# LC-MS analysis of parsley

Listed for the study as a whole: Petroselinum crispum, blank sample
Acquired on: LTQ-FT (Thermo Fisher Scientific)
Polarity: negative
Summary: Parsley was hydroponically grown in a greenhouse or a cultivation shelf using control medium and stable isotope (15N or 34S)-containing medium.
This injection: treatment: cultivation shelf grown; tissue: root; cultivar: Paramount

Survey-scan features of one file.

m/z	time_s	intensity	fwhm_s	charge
274.956	574	9.3e4	19	-
272.959	579	4.3e5	22	-
615.901	590	1.2e5	42	-
386.939	592	5.5e5	54	1
501.921	592	2.7e5	29	-
730.879	592	1.0e5	44	-
502.917	593	3.0e5	50	-
558.910	593	7.8e4	48	1
672.891	595	7.5e4	44	2
728.881	595	7.4e4	46	-
501.921	598	2.6e5	7	1
472.925	598	1.2e5	52	1
729.881	598	8.9e4	42	-
586.905	599	2.0e5	50	-
587.906	602	1.4e5	50	1
500.920	603	6.0e5	50	1
614.900	605	1.5e5	46	-
588.902	605	1.4e5	50	1
616.897	605	1.0e5	48	-
272.959	607	5.6e5	35	1
516.898	607	1.1e5	24	1
272.959	618	1.4e5	7	-
316.844	656	1.5e5	13	-
490.724	656	1.0e5	16	-
542.686	656	1.0e5	15	-
626.647	656	8.2e4	13	-
452.768	658	8.1e4	13	-
554.723	664	1.0e5	8	-
638.684	664	7.8e4	10	-
616.753	668	1.5e5	13	-
532.792	668	1.1e5	15	-
548.766	670	2.2e5	15	1
632.728	670	2.2e5	13	1
716.688	670	1.8e5	13	1
380.844	670	1.7e5	25	-
464.805	670	1.6e5	25	-
296.882	670	1.4e5	25	-
800.650	670	1.3e5	13	-
565.048	670	1.1e5	11	-
700.714	670	1.1e5	15	-
784.676	670	1.1e5	13	1
884.611	670	1.1e5	13	1
868.637	670	9.1e4	10	1
600.780	670	7.8e4	13	-
952.599	670	7.7e4	13	1
768.702	670	7.5e4	10	-
684.740	670	7.4e4	15	-
843.105	677	8.8e4	49	-
962.257	677	8.1e4	29	-
652.709	679	1.1e5	11	-
432.815	679	1.0e5	15	-
568.748	679	9.4e4	11	-
964.836	679	8.9e4	32	-
517.721	679	8.4e4	43	-
484.786	679	8.0e4	8	-
614.744	679	7.6e4	47	-
967.429	679	7.5e4	29	-
858.587	679	7.5e4	8	-
600.738	681	1.5e5	15	-
516.776	681	1.4e5	15	-
684.698	681	1.3e5	13	-
348.853	681	9.0e4	13	-
722.654	681	8.6e4	15	-
890.578	681	8.2e4	15	-
562.955	681	8.0e4	45	-
519.215	681	7.4e4	45	1
806.616	683	9.7e4	15	-
311.109	692	1.6e5	6	-
355.088	700	8.3e4	13	1
517.141	702	1.2e5	14	1
291.131	708	1.4e6	8	1
145.061	712	1.0e5	17	1
292.134	715	1.3e5	14	1
394.230	717	3.3e5	9	1
415.157	717	1.1e5	14	1
395.214	721	1.6e5	10	1
292.115	721	7.8e4	10	-
325.125	723	3.2e5	10	1
396.198	723	1.7e5	10	1
326.109	725	2.1e5	10	1
279.048	725	9.4e4	8	-
271.067	727	1.4e5	7	-
227.077	727	8.6e4	7	-
377.130	729	2.6e5	17	1
195.050	729	7.5e4	17	-
328.125	731	2.3e6	13	1
537.167	731	1.3e5	18	1
279.048	732	2.2e5	16	1
488.162	732	1.0e5	15	1
327.141	734	1.1e6	18	1
227.077	736	4.4e5	17	1
271.067	736	3.5e5	14	1
181.071	736	1.8e5	16	1
409.156	736	1.0e5	13	1
503.174	736	7.6e4	11	-
490.177	740	1.8e5	18	1
181.072	740	1.7e5	14	1
489.194	740	1.5e5	12	1
441.101	740	8.0e4	16	1
419.140	742	2.0e5	19	1
